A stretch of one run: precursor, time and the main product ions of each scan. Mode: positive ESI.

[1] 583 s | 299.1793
MZ:85.998 abundance:76
MZ:129.994 abundance:71
MZ:133.083 abundance:50
MZ:190.128 abundance:45
MZ:209.113 abundance:83
MZ:253.188 abundance:76
MZ:254.177 abundance:100
MZ:258.163 abundance:38
MZ:261.072 abundance:55
MZ:280.193 abundance:83
MZ:280.912 abundance:48
MZ:283.193 abundance:79
MZ:297.184 abundance:64

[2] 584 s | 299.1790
MZ:129.983 abundance:7
MZ:130.064 abundance:4
MZ:175.106 abundance:11
MZ:184.113 abundance:8
MZ:185.890 abundance:4
MZ:197.129 abundance:10
MZ:252.880 abundance:7
MZ:253.175 abundance:4
MZ:257.086 abundance:6
MZ:297.236 abundance:13
MZ:297.292 abundance:11
MZ:299.180 abundance:100

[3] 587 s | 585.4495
MZ:80.948 abundance:15
MZ:82.951 abundance:4
MZ:181.086 abundance:3
MZ:190.902 abundance:8
MZ:248.864 abundance:4
MZ:251.057 abundance:3
MZ:253.045 abundance:3
MZ:259.918 abundance:3
MZ:272.033 abundance:4
MZ:333.166 abundance:3
MZ:336.810 abundance:3
MZ:349.187 abundance:3
MZ:440.156 abundance:3
MZ:500.970 abundance:4
MZ:548.995 abundance:4
MZ:563.548 abundance:4
MZ:564.427 abundance:4
MZ:585.453 abundance:100

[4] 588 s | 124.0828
MZ:83.059 abundance:100
MZ:84.042 abundance:63
MZ:107.062 abundance:46

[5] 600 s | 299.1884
MZ:90.978 abundance:6
MZ:189.117 abundance:10
MZ:195.134 abundance:6
MZ:213.965 abundance:7
MZ:232.035 abundance:5
MZ:241.166 abundance:5
MZ:257.169 abundance:6
MZ:264.153 abundance:6
MZ:268.217 abundance:8
MZ:283.196 abundance:6
MZ:299.185 abundance:100

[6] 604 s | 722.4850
MZ:190.888 abundance:2
MZ:251.066 abundance:2
MZ:327.080 abundance:2
MZ:383.144 abundance:9
MZ:439.212 abundance:5
MZ:440.203 abundance:3
MZ:495.262 abundance:8
MZ:496.264 abundance:5
MZ:551.320 abundance:6
MZ:552.336 abundance:4
MZ:552.381 abundance:2
MZ:607.391 abundance:6
MZ:608.408 abundance:2
MZ:663.451 abundance:13
MZ:664.457 abundance:10
MZ:685.435 abundance:100
MZ:686.441 abundance:28
MZ:687.441 abundance:3

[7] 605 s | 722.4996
MZ:261.136 abundance:2
MZ:327.086 abundance:3
MZ:383.113 abundance:2
MZ:383.144 abundance:3
MZ:439.201 abundance:3
MZ:440.210 abundance:2
MZ:493.554 abundance:2
MZ:495.265 abundance:13
MZ:496.263 abundance:1
MZ:551.326 abundance:4
MZ:551.359 abundance:3
MZ:607.391 abundance:4
MZ:607.426 abundance:2
MZ:608.393 abundance:2
MZ:663.457 abundance:20
MZ:664.463 abundance:13
MZ:685.436 abundance:100
MZ:686.443 abundance:26

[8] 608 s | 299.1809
MZ:184.887 abundance:7
MZ:199.120 abundance:6
MZ:201.079 abundance:6
MZ:253.179 abundance:5
MZ:256.915 abundance:7
MZ:299.185 abundance:100

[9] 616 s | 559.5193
MZ:137.052 abundance:9
MZ:173.080 abundance:6
MZ:175.034 abundance:6
MZ:216.923 abundance:6
MZ:261.133 abundance:10
MZ:270.887 abundance:5
MZ:295.180 abundance:6
MZ:323.162 abundance:7
MZ:334.207 abundance:8
MZ:351.008 abundance:5
MZ:354.897 abundance:5
MZ:367.021 abundance:9
MZ:374.239 abundance:5
MZ:391.161 abundance:5
MZ:420.888 abundance:7
MZ:445.191 abundance:6
MZ:463.349 abundance:7
MZ:559.521 abundance:100

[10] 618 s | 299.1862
MZ:90.975 abundance:62
MZ:129.987 abundance:97
MZ:143.961 abundance:100
MZ:167.985 abundance:66
MZ:182.049 abundance:81
MZ:184.827 abundance:94
MZ:184.887 abundance:87
MZ:253.156 abundance:62
MZ:253.182 abundance:81
MZ:254.186 abundance:59
MZ:281.146 abundance:53
MZ:282.980 abundance:62
MZ:283.179 abundance:59
MZ:297.144 abundance:53

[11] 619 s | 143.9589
MZ:116.969 abundance:6
MZ:118.966 abundance:3
MZ:121.966 abundance:100
MZ:131.964 abundance:23
MZ:132.967 abundance:7

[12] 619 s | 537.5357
MZ:80.947 abundance:4
MZ:165.935 abundance:5
MZ:173.077 abundance:4
MZ:254.242 abundance:4
MZ:268.041 abundance:4
MZ:281.301 abundance:6
MZ:282.282 abundance:100
MZ:283.283 abundance:24
MZ:299.311 abundance:11
MZ:310.313 abundance:5
MZ:353.807 abundance:5
MZ:369.139 abundance:4
MZ:371.820 abundance:5
MZ:415.806 abundance:4
MZ:489.803 abundance:4
MZ:519.515 abundance:5
MZ:535.341 abundance:7
MZ:537.538 abundance:83

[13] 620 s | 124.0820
MZ:83.061 abundance:100
MZ:84.057 abundance:69
MZ:107.055 abundance:55
MZ:122.018 abundance:90

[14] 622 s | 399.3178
MZ:77.018 abundance:49
MZ:115.960 abundance:75
MZ:117.958 abundance:100
MZ:147.114 abundance:54
MZ:155.074 abundance:52
MZ:158.023 abundance:36
MZ:173.084 abundance:37
MZ:203.093 abundance:51
MZ:229.053 abundance:34
MZ:270.144 abundance:45
MZ:287.941 abundance:48
MZ:333.009 abundance:39
MZ:354.976 abundance:36
MZ:367.993 abundance:57
MZ:373.960 abundance:52
MZ:378.998 abundance:37
MZ:390.009 abundance:43
MZ:397.287 abundance:67

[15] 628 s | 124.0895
MZ:83.056 abundance:3
MZ:84.062 abundance:2
MZ:100.953 abundance:1
MZ:107.057 abundance:2
MZ:124.086 abundance:100

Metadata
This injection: a blank or control run
